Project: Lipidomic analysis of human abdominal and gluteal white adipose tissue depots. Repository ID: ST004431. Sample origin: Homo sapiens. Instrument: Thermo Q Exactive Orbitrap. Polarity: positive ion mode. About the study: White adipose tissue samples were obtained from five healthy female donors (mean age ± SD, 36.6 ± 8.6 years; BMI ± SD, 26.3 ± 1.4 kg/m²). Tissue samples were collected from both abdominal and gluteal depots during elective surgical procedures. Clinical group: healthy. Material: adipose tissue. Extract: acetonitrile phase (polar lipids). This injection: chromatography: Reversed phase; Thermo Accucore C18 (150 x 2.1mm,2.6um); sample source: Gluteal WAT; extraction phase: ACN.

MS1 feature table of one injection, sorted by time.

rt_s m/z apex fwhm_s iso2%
940 862.7518 1.1e5 129 -
940 867.7075 7.1e4 30 -
943 787.5400 4.9e5 14 -
943 782.5852 4.3e5 14 -
943 656.5839 3.3e5 59 -
943 661.5395 1.9e5 14 -
943 893.7233 1.3e5 54 -
943 692.6570 1.2e5 11 -
943 773.6257 8.8e4 32 -
943 732.6489 8.1e4 11 -
943 768.6726 6.4e4 11 -
943 538.3992 6.2e4 99 -
943 853.7300 5.2e4 22 -
946 648.6310 2.4e5 11 -
946 670.6142 2.0e5 11 -
948 905.6708 2.1e5 22 -
948 622.6150 1.6e5 11 -
948 644.5968 1.4e5 14 -
948 888.7673 1.4e5 59 -
948 408.9199 7.6e4 348 -
948 457.2748 5.1e4 32 -
951 815.7818 7.0e4 14 -
951 637.9717 5.7e4 62 -
951 415.1067 5.4e4 94 -
954 812.7012 1.7e5 13 -
954 973.6589 8.0e4 19 -
954 317.8862 5.6e4 110 -
954 908.7919 5.5e4 19 -
957 915.7870 7.4e4 38 -
957 325.2377 4.8e4 27 -
962 328.2572 5.0e4 40 -
965 527.4057 6.7e4 13 -
965 298.2463 6.0e4 172 -
967 829.7178 6.4e5 40 17
967 880.7608 8.3e4 324 -
967 280.2358 4.8e4 16 -
970 851.6997 6.3e4 24 -
970 285.2987 5.3e4 86 -
975 283.2271 5.5e4 32 -
975 281.2118 5.0e4 35 -
978 483.9825 1.0e5 339 -
980 306.2433 5.2e4 43 -
986 724.9682 8.4e4 218 -
988 684.8047 4.8e4 38 -
991 684.6149 1.6e5 64 -
991 689.5706 1.0e5 35 -
991 670.5637 6.3e4 132 -
991 616.3863 5.5e4 11 -
991 335.2208 4.4e4 24 -
994 921.7541 1.6e5 35 -
994 736.6465 1.5e5 27 -
994 916.7986 1.5e5 38 -
994 741.6025 1.4e5 27 -
994 881.7620 8.0e4 54 -
994 918.8124 6.7e4 110 -
994 849.7751 5.5e4 46 -
994 726.6257 5.1e4 54 -
994 837.7369 4.8e4 27 -
994 271.1898 4.8e4 32 -
997 710.6308 2.1e5 32 -
997 715.5862 1.5e5 27 -
997 592.5425 6.3e4 46 -
999 890.7827 2.8e5 38 -
999 895.7384 2.3e5 32 29
999 647.5599 1.6e5 11 -
999 855.7446 6.3e4 19 -
999 578.0410 6.0e4 35 -
999 793.6333 5.8e4 11 -
999 341.2691 5.3e4 43 -
1002 917.8017 8.9e4 33 -
1002 767.6183 7.7e4 30 -
1002 877.8064 6.6e4 86 -
1002 703.5806 5.3e4 13 -
1002 690.5742 5.1e4 16 -
1002 919.7417 4.6e4 16 -
1002 610.5421 4.6e4 32 -
1005 762.6626 9.5e4 33 -
1005 698.6298 5.5e4 16 -
1008 900.7675 6.4e4 27 -
1008 615.9585 5.4e4 22 -
1010 396.9076 4.8e4 14 -
1013 878.7450 8.0e4 275 -
1013 446.3488 6.3e4 96 -
1013 392.2655 6.1e4 56 -
1013 931.7377 5.3e4 29 -
1013 296.2309 5.0e4 24 -
1016 565.6043 2.4e5 13 -
1016 527.4051 5.3e4 32 -
1018 457.2747 5.3e4 75 -
1018 295.2127 5.2e4 43 -
1018 294.2413 4.9e4 21 -
1021 650.6464 1.2e5 11 -
1021 481.2852 5.4e4 59 -
1021 359.8599 4.9e4 32 -
1021 571.9327 4.6e4 16 -
1024 1054.3000 5.7e5 13 95
1024 737.5760 2.1e5 11 -
1024 732.6189 1.3e5 13 -
1024 724.6465 6.9e4 35 -
1026 478.1796 5.1e4 35 -
1026 701.4108 4.6e4 19 -
1029 869.7232 7.6e4 70 -
1029 698.6300 6.9e4 11 -
1029 616.3863 5.7e4 32 -
1029 494.8314 5.1e4 16 -
1032 578.0411 6.0e4 40 -
1034 538.5403 9.6e4 21 -
1034 926.7821 7.0e4 35 -
1034 267.1591 5.5e4 24 -
1037 837.7381 5.4e4 19 -
1037 328.2570 4.8e4 21 -
1040 833.2430 5.8e4 61 -
1040 724.9682 5.8e4 40 -
1040 356.2895 5.2e4 45 -
1042 374.0639 5.5e4 48 -
1045 261.0930 6.9e4 166 -
1045 271.1900 4.9e4 45 -
1048 738.6621 2.5e5 32 -
1048 849.7753 5.7e4 19 -
1048 396.9079 5.1e4 29 -
1050 795.6493 2.4e5 32 -
1050 743.6176 1.9e5 29 -
1050 325.2011 5.6e4 19 -
1050 687.2034 5.4e4 83 -
1053 790.6938 3.0e5 38 20
1053 920.7568 1.1e5 38 -
1053 257.1001 5.6e4 118 -
1053 369.2644 5.1e4 16 -
1053 908.7917 4.4e4 19 -
1056 764.6779 2.9e5 32 22
1056 821.6648 2.4e5 32 -
1056 712.6464 2.2e5 24 -
1056 717.6018 1.5e5 27 -
1056 925.7126 8.6e4 24 -
1056 818.7196 8.0e4 21 -
1056 853.7300 6.2e4 32 -
1056 326.2332 5.2e4 48 -
1056 575.8480 4.9e4 16 -
1058 769.6334 2.4e5 32 -
1058 902.7833 1.8e5 38 -
1058 907.7378 1.7e5 40 -
1058 505.3910 4.5e4 27 -
1061 946.7715 5.7e4 11 -
1061 532.8831 5.4e4 27 -
1061 360.1511 5.4e4 53 -
1061 306.2433 5.0e4 29 -
1061 328.2568 4.8e4 22 -
1064 847.6808 1.9e5 27 -
1064 881.7223 1.7e5 19 -
1064 876.7673 6.8e4 19 -
1064 852.7985 6.3e4 75 -
1066 842.7260 2.2e5 27 -
1066 928.7982 2.0e5 40 -
1066 933.7531 1.9e5 40 -
1066 885.6745 1.7e5 11 -
1066 287.2223 6.6e4 219 -
1069 280.2357 4.9e4 61 -
1072 1128.3184 4.9e5 11 -
1072 365.2781 5.7e4 64 -
1072 281.2118 5.3e4 19 -
1074 868.7413 2.0e5 32 -
1074 873.6961 1.7e5 35 -
1074 903.7887 9.6e4 43 -
1074 392.2655 5.8e4 16 -
1074 415.1068 5.0e4 13 -
1074 325.2378 4.7e4 19 -
1080 894.7544 1.8e5 35 -
1080 899.7118 1.4e5 40 -
1080 553.4610 6.0e4 166 -
1080 906.8269 5.4e4 30 -
1082 445.6373 6.3e4 27 -
1085 783.6495 1.1e5 37 -
1085 358.1512 6.9e4 814 -
1085 779.6965 6.9e4 27 -
1085 522.3856 5.4e4 37 -
1085 578.0408 5.2e4 27 -
1090 726.6620 9.0e4 29 -
1090 809.6646 7.2e4 27 -
1090 285.2986 5.5e4 56 -
1090 478.1794 5.0e4 29 -
1090 908.7899 4.8e4 16 -
1093 752.6775 1.2e5 40 -
1093 757.6330 9.2e4 32 -
1093 623.3053 7.0e4 75 -
1093 373.2957 5.2e4 19 -
1093 328.2572 4.9e4 21 -
1096 906.7760 7.3e4 93 -
1096 839.7534 7.1e4 110 -
1096 849.7749 6.3e4 51 -
1096 670.5634 6.3e4 104 -
1096 255.1961 5.8e4 179 -
1098 778.6932 1.3e5 37 -
1101 372.0666 5.8e4 64 -
1101 526.3626 5.7e4 27 -
1104 804.7099 8.7e4 32 -
1104 875.6975 6.4e4 13 -
1106 923.7755 1.3e5 32 -
1106 928.7310 1.0e5 29 -
1106 881.7613 8.1e4 32 -
1106 475.3104 6.3e4 29 -
1106 295.2125 6.0e4 83 -
1109 906.8289 5.9e4 19 -
1109 424.8982 5.2e4 24 -
1109 341.2689 4.9e4 21 -
1112 813.6395 1.4e5 29 -
1112 392.2654 6.7e4 27 -
1112 453.1669 5.0e4 27 -
1114 865.6697 2.3e5 29 -
1114 896.7578 1.6e5 13 -
1114 901.7123 1.5e5 16 -
1114 948.7875 1.5e5 29 -
1114 953.7442 1.1e5 29 -
1114 920.7702 1.0e5 19 -
1114 453.3991 6.3e4 144 -
1117 771.6487 5.2e5 24 19
1117 839.6539 2.2e5 27 -
1117 873.7726 7.5e4 21 -
1117 306.2431 6.4e4 32 -
1120 935.7690 3.0e5 21 -
1120 930.8144 2.7e5 29 23
1120 959.7693 7.0e4 32 -
1120 478.1793 6.2e4 51 -
1120 961.7819 6.0e4 21 -
1122 927.7284 2.3e5 35 -
1122 891.6863 2.2e5 21 -
1122 922.7724 2.1e5 35 -
1122 814.6427 7.4e4 27 -
1122 855.7440 6.9e4 27 -
1122 837.7378 5.6e4 35 -
1122 396.9075 5.0e4 19 -
1125 909.7538 3.7e5 27 -
1125 740.6774 3.4e5 19 -
1125 745.6329 2.8e5 19 -
1125 925.7278 9.9e4 48 -
1125 954.8118 6.8e4 24 -
1125 340.9316 6.5e4 310 -
1125 251.1643 5.3e4 51 -
1128 904.7978 3.3e5 29 -
1128 400.8283 4.9e4 21 -
1130 956.8282 6.2e4 19 -
1130 610.5417 5.0e4 53 -
1136 917.7015 1.8e5 19 -
1136 317.1155 8.7e4 835 -
1138 755.6964 9.3e4 32 -
1138 426.8426 5.5e4 35 -
1141 343.1321 1.5e5 1025 -
1141 295.2127 5.2e4 24 -
1141 762.8211 5.2e4 21 -
1144 760.6518 7.2e4 11 -
1146 864.7156 6.2e4 27 -
1146 269.1752 5.0e4 24 -
1149 615.4572 6.5e4 56 -
1149 582.8635 6.1e4 88 -
1152 1142.3708 3.1e5 11 -
1152 832.7408 2.0e5 40 -
1152 837.6953 1.7e5 32 -
1152 623.3052 6.0e4 53 -
1152 427.2462 5.0e4 19 -
1152 369.2642 5.0e4 16 -
1154 884.7738 6.3e4 16 -
1154 356.2892 5.7e4 11 -
1157 812.6842 1.3e5 37 -
1157 858.7567 1.2e5 37 -
1157 863.7115 1.0e5 29 -
1157 714.4706 7.2e4 51 -
1157 328.2571 5.2e4 16 -
1157 453.1668 4.5e4 16 -
1160 754.6931 1.7e5 37 -
1160 759.6483 1.5e5 16 -
1160 553.4609 6.0e4 37 -
1160 906.7771 5.8e4 19 -
1160 889.7251 5.8e4 13 -
1160 687.2032 5.5e4 48 -
1162 780.7089 3.0e5 37 -
1162 785.6643 2.6e5 37 -
1162 943.7174 6.3e4 11 -
1162 371.8855 4.9e4 21 -
1165 696.5788 5.5e4 19 -
1168 806.7248 3.2e5 43 -
1168 922.7883 2.6e5 21 -
1168 811.6806 2.6e5 40 -
1168 927.7432 2.5e5 21 -
1168 459.3030 6.5e4 61 -
1168 284.9939 6.2e4 40 -
1168 522.3861 5.9e4 43 -
1168 446.3487 5.7e4 24 -
1168 400.8285 5.3e4 16 -
1170 950.8041 1.6e5 19 -
1170 955.7597 1.5e5 19 -
1173 372.1670 6.2e4 256 -
1175 261.0928 5.9e4 59 -
1175 295.2125 5.5e4 64 -
1178 841.6692 5.6e5 27 22
1178 924.7885 2.9e5 16 -
1178 930.7450 1.6e5 19 -
1178 945.7147 1.3e5 13 -
1178 306.2432 5.8e4 59 -
1181 937.7845 9.8e4 27 -
1181 298.2462 6.7e4 610 -
1181 504.3211 5.3e4 27 -
1184 926.8187 2.9e5 19 -
1184 683.6022 1.5e5 24 -
1184 721.5542 1.2e5 11 -
1184 728.6603 1.1e5 11 -
1184 439.3159 6.4e4 13 -
1184 615.4569 6.3e4 29 -
1184 575.8490 5.5e4 32 -
1184 333.3351 5.3e4 45 -
1186 815.6540 2.2e5 19 -
1186 714.4704 9.1e4 110 -
1189 932.8292 9.7e4 19 -
1189 356.3891 5.8e4 16 -
1192 593.5994 5.1e4 35 -
1194 773.6643 5.2e5 16 -
1197 280.2355 5.5e4 24 -
1197 672.5263 5.3e4 32 -
1202 631.8102 6.7e4 283 -
1205 922.7878 1.9e5 11 -
1205 927.7433 1.6e5 13 -
1205 446.8888 1.2e5 841 -
1205 365.2782 6.4e4 45 -
1205 282.2797 6.1e4 45 -
1207 886.7888 3.0e5 19 -
1207 453.3989 5.9e4 83 -
1207 453.1665 5.6e4 27 -
1207 396.9077 4.9e4 35 -
1210 834.7563 6.2e5 32 -
1210 839.7122 5.2e5 32 17
1210 891.7430 2.3e5 16 -
1210 855.6857 9.6e4 24 -
1213 385.1790 1.1e5 956 -
1215 860.7721 5.5e5 19 -
1215 865.7273 4.7e5 19 -
1215 427.2464 6.0e4 16 -
1215 328.2571 5.7e4 43 -
1218 808.7402 4.9e5 45 -
1218 737.5563 4.6e5 16 -
1218 813.6955 4.1e5 43 -
1218 732.6008 2.2e5 13 -
1218 950.8181 7.8e4 16 -
1218 829.6700 6.5e4 24 -
1218 294.2412 5.8e4 27 -
1218 306.2433 5.6e4 24 -
1221 255.9786 5.0e4 21 -
1223 924.8036 3.8e5 21 -
1223 929.7590 3.4e5 21 -
1223 945.7331 8.9e4 13 -
1223 553.4610 5.7e4 21 -
1223 446.3486 5.3e4 21 -
1226 839.7536 8.9e4 128 -
1226 818.7819 6.1e4 45 -
1229 782.7244 4.0e5 19 -
1229 899.7914 2.7e5 16 -
1229 788.6819 1.8e5 40 -
1229 684.6141 6.6e4 13 -
1229 699.7974 5.5e4 37 -
1231 307.1905 7.0e4 203 -
1231 855.8287 6.3e4 65 -
1231 833.2429 5.0e4 19 -
1237 593.5992 6.3e4 86 -
1239 973.7446 1.6e5 13 -
1239 914.8180 1.4e5 16 -
1239 407.2825 5.4e4 24 -
1242 896.7983 7.3e4 94 -
1242 894.8101 7.1e4 70 -
1242 672.5268 6.0e4 174 -
1242 655.5718 5.9e4 27 -
1245 838.8396 1.5e5 545 -
1245 460.3644 1.1e5 1280 -
1245 341.2328 7.4e4 905 -
1245 476.3305 6.6e4 62 -
1245 313.0975 6.5e4 30 -
1245 615.4558 5.6e4 30 -
1248 926.8174 5.2e5 16 -
1248 931.7733 3.1e5 19 -
1248 549.4881 8.6e4 16 -
1248 271.1895 7.1e4 313 -
1248 566.5712 6.6e4 94 -
1248 457.2759 6.4e4 81 -
1248 417.3017 5.6e4 83 -
1248 701.2560 5.5e4 33 -
1250 371.1634 2.6e5 1009 -
1250 769.5273 2.5e5 14 -
1250 947.7292 2.2e5 14 -
1250 425.1354 1.6e5 916 -
1250 764.5735 1.5e5 14 -
1250 281.2115 5.5e4 38 -
1253 843.6848 6.3e5 16 22
1253 818.7825 6.2e4 16 -
1253 421.8894 5.8e4 89 -
1256 730.5852 4.9e5 14 -
1256 357.1477 3.3e5 988 -
1256 713.5575 2.0e5 14 -
1256 751.5145 8.9e4 11 -
1256 251.1638 5.8e4 25 -
1259 337.2163 5.6e4 19 -
1264 888.8033 5.9e5 16 18
1264 893.7591 4.3e5 16 -
1264 817.6702 1.3e5 11 -
1264 295.2125 6.2e4 62 -
